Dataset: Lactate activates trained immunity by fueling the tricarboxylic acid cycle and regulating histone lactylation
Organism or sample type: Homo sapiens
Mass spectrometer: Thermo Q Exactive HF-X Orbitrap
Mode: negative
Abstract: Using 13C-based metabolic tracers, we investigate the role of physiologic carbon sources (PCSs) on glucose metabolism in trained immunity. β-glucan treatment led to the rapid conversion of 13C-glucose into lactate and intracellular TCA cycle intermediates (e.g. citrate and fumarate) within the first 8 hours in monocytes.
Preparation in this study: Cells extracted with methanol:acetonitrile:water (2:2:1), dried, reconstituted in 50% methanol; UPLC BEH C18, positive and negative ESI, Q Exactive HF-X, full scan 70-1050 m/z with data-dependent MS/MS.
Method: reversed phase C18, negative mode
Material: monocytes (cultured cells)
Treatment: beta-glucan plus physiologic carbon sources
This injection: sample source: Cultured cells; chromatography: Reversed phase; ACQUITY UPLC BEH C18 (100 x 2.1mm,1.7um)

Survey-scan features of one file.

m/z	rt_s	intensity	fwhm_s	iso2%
196.0284	59	3.0e4	7	-
140.0830	59	2.0e4	6	-
177.0405	59	1.1e4	12	-
210.0077	60	6.5e4	5	-
184.0727	60	5.3e4	7	12
201.1357	60	3.0e4	9	-
194.0492	60	2.9e4	7	-
83.0502	60	2.0e4	7	-
382.1002	60	1.8e4	3	-
152.0233	60	2.1e5	3	-
151.0226	60	1.3e5	4	-
82.9541	60	2.3e4	14	-
151.0145	61	4.3e4	3	-
151.0353	61	3.9e4	7	-
203.0495	61	3.9e4	7	-
194.0128	61	2.4e4	5	-
135.0206	61	1.9e4	4	-
151.0112	61	1.9e4	4	-
112.0404	61	1.5e4	9	-
231.9314	61	1.4e4	8	-
135.0179	61	1.3e4	7	-
362.0409	61	1.2e4	5	-
248.1136	61	1.1e4	6	-
117.0558	61	8.3e4	8	-
190.0179	61	5.0e4	5	-
346.0556	61	4.1e4	4	-
151.0188	61	3.7e4	3	-
180.0337	61	3.4e4	5	-
135.0256	61	2.5e4	7	-
135.0240	61	1.8e4	7	-
199.0248	62	2.4e5	4	-
135.0279	62	5.3e4	6	-
177.0228	62	1.2e4	5	-
288.0834	63	4.8e4	4	-
253.1303	63	3.1e4	5	-
150.9922	63	2.2e4	5	-
371.1399	63	1.5e4	17	-
232.0283	63	1.4e4	6	-
283.0680	63	7.5e4	4	-
325.0203	63	2.5e4	9	-
